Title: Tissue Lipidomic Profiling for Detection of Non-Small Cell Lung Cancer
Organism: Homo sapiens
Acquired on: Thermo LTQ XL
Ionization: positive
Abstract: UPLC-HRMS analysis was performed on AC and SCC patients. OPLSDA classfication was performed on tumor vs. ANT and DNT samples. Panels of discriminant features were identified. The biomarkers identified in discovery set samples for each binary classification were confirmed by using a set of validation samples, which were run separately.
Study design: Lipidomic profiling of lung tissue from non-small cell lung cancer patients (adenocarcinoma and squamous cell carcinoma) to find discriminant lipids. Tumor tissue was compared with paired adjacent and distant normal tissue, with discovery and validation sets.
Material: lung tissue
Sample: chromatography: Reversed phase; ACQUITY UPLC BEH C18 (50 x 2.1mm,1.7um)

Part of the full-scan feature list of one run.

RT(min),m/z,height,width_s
9.12,291.2163,9.9e5,30
9.12,1132.7709,9.6e5,10
9.12,415.2113,8.2e5,49
9.12,296.2583,7.9e5,49
9.12,226.1799,7.8e5,15
9.12,130.1591,7.1e5,15
9.12,708.5084,7.0e5,8
9.16,822.5972,2.3e6,11
9.16,680.4804,2.0e6,53
9.16,870.6362,1.8e6,8
9.16,874.6660,1.3e6,11
9.16,872.6514,1.1e6,11
9.16,171.1491,1.0e6,38
9.16,820.5833,9.6e5,11
9.16,653.5491,8.5e5,17
9.16,698.5100,7.9e5,8
9.19,732.5894,1.1e7,13
9.19,860.6137,4.9e6,10
9.19,340.3483,1.0e6,28
9.19,535.5081,8.2e5,21
9.19,716.5590,7.7e5,19
9.19,369.3515,7.7e5,19
9.19,205.0859,7.7e5,49
9.23,686.5713,4.5e6,23
9.23,862.6311,3.8e6,13
9.23,721.4420,1.0e6,15
9.23,1173.7205,1.0e6,21
9.23,818.5788,9.8e5,13
9.23,823.6717,8.6e5,10
9.23,717.5618,8.0e5,19
9.26,774.5397,5.8e6,23
9.26,790.5150,1.3e6,21
9.26,454.2928,1.3e6,25
9.26,1173.3884,1.2e6,21
9.26,810.6016,8.0e5,13
9.26,209.6549,7.0e5,11
9.30,758.6052,3.8e6,17
9.30,629.5507,2.3e6,13
9.30,554.5499,1.5e6,13
9.30,436.2818,8.0e5,23
9.33,752.4876,5.6e6,15
9.33,484.2821,4.2e6,17
9.33,752.4689,2.5e6,17
9.33,801.6488,1.7e6,15
9.33,752.4480,1.3e6,15
9.37,502.2926,7.4e6,17
9.37,188.1370,2.4e6,17
9.37,392.2926,2.0e6,15
9.37,188.3878,9.9e5,19
9.37,294.3155,9.1e5,13
9.40,561.5238,1.1e7,17
9.40,702.6077,4.6e6,15
9.40,752.6167,4.3e6,15
9.40,702.5953,4.0e6,13
9.40,575.5031,2.4e6,19
9.40,364.2608,2.4e6,15
9.40,361.2736,2.3e6,19
9.40,702.0303,1.2e6,8
9.44,480.3084,1.0e7,17
9.44,313.2735,4.0e6,17
9.44,175.6332,1.6e6,17
9.44,266.2842,7.0e5,8
9.47,462.2977,5.7e6,19
9.47,702.4790,3.4e6,17
9.47,740.4983,9.6e5,17
9.47,593.5137,8.5e5,15
9.47,175.8841,7.5e5,19
9.47,390.2763,7.3e5,11
9.47,797.6543,6.9e5,19
9.51,615.4958,1.2e7,13
9.51,782.5681,6.6e6,11
9.51,766.5743,5.5e6,15
9.51,724.5245,5.4e6,21
9.51,631.4699,4.8e6,15
9.51,820.6199,4.4e6,13
9.51,758.5688,2.6e6,17
9.51,761.5895,1.0e6,11
9.51,391.2838,7.6e5,40
9.51,182.1370,7.0e5,8
9.54,804.5902,9.6e6,11
9.54,339.2892,6.0e6,19
9.54,821.6728,5.5e6,13
9.54,663.4528,4.9e6,55
9.54,337.2735,4.9e6,17
9.54,601.5185,4.3e6,13
9.54,619.5296,4.0e6,11
9.54,587.5395,3.6e6,11
9.54,822.5996,3.5e6,11
9.54,874.6673,3.0e6,11
9.54,810.6359,2.9e6,13
9.54,837.6844,2.6e6,8
9.54,908.2370,2.0e6,15
9.54,1080.7405,2.0e6,8
9.54,760.6194,1.8e6,8
9.54,890.6629,1.8e6,13
9.54,341.3051,1.3e6,11
9.54,794.6033,1.2e6,17
9.54,628.3739,8.1e5,21
9.58,384.3471,1.1e7,21
9.58,734.6043,9.2e6,13
9.58,122.0813,7.7e6,13
9.58,365.1052,6.5e6,11
9.58,678.5427,6.2e6,13
9.58,747.6372,5.8e6,13
9.58,406.3292,5.7e6,11
9.58,750.5402,5.0e6,11
9.58,868.6045,2.9e6,19
9.58,848.6531,2.5e6,11
9.58,274.2740,1.9e6,21
9.58,228.1957,1.8e6,17
9.58,318.3002,1.2e6,17
9.58,119.2550,1.2e6,9
9.58,146.9803,7.3e5,13
9.61,796.6204,1.2e7,13
9.61,807.6339,6.8e6,11
9.61,452.3216,3.8e6,30
9.61,119.1438,1.1e6,11
9.61,118.0865,9.9e5,19
9.61,144.1019,8.0e5,23
9.61,422.3028,7.7e5,11
9.65,1132.7701,3.8e6,13
9.65,604.5061,3.2e6,11
9.65,624.6037,2.1e6,8
9.65,646.6124,7.6e5,11
9.65,358.3678,7.0e5,46
9.69,894.6201,3.8e6,13
9.69,778.6284,3.7e6,13
9.69,264.2683,1.4e6,8
9.69,274.0919,1.4e6,13
9.69,563.5399,1.1e6,11
9.69,866.5888,7.7e5,13
9.69,644.5981,7.1e5,6
9.72,842.5888,3.6e6,34
9.72,817.6765,2.1e6,21
9.72,830.5923,1.4e6,13
9.72,745.2496,8.9e5,11
9.75,780.5897,1.1e7,15
9.75,762.6737,9.7e6,13
9.75,800.5560,3.6e6,11
9.79,822.6365,6.8e6,19
9.79,758.6047,4.3e6,15
9.79,190.6473,4.2e6,13
9.79,826.6316,1.8e6,17
9.79,190.8982,1.4e6,15
9.83,781.6226,2.9e6,13
9.83,189.9065,1.3e6,11
9.86,804.5727,1.2e7,13
9.86,864.6466,5.6e6,15
9.86,818.6816,8.5e5,19
9.93,592.5662,8.6e6,15
9.93,868.6066,2.9e6,14
9.93,822.5987,1.3e6,21
9.97,574.5550,7.2e6,13
9.97,197.1512,5.6e6,16
9.97,124.9999,5.4e6,25
9.97,185.0573,3.8e6,24
9.97,197.4020,2.2e6,17
9.97,226.1201,1.0e6,25
10.00,788.7148,5.1e6,15
10.00,788.0120,3.4e6,17
10.00,159.0416,2.9e6,24
10.00,655.5653,2.6e6,9
10.00,811.0348,1.6e6,14
10.02,618.5820,4.7e6,18
10.02,600.5716,3.7e6,17
10.02,788.4976,3.0e6,16
10.02,202.9141,2.6e6,19
10.02,918.6873,1.6e6,12
10.02,203.1650,1.4e6,17
10.02,184.0775,9.1e5,19
10.02,200.0040,6.9e5,12
10.04,636.5556,6.0e6,14
10.04,776.5786,5.9e6,11
10.04,788.4765,2.0e6,12
10.04,735.5744,7.9e5,11
10.06,811.7494,5.6e6,14
10.06,785.5779,1.7e6,12
10.06,908.6220,1.7e6,9
10.06,135.1016,6.9e5,26
10.08,846.6696,1.7e6,12
10.08,952.7064,6.9e5,8
10.10,798.6362,9.1e6,15
10.10,770.5691,8.0e6,10
10.12,970.7176,5.9e6,12
10.12,826.5708,2.9e6,15
10.12,849.6230,1.7e6,15
10.12,605.5498,1.2e6,14
10.12,644.5624,9.9e5,8
10.12,196.4104,8.0e5,9
10.14,716.5579,1.2e7,12
10.14,810.6801,5.0e6,13
10.14,663.5742,2.0e6,14
10.14,657.2341,1.1e6,15
10.14,824.6104,7.5e5,5
10.16,648.6285,2.0e6,12
10.16,748.5830,1.0e6,10
10.16,627.5339,8.5e5,9
10.16,146.9801,7.2e5,9
10.17,807.6338,8.9e6,12
10.17,630.6183,2.6e6,10
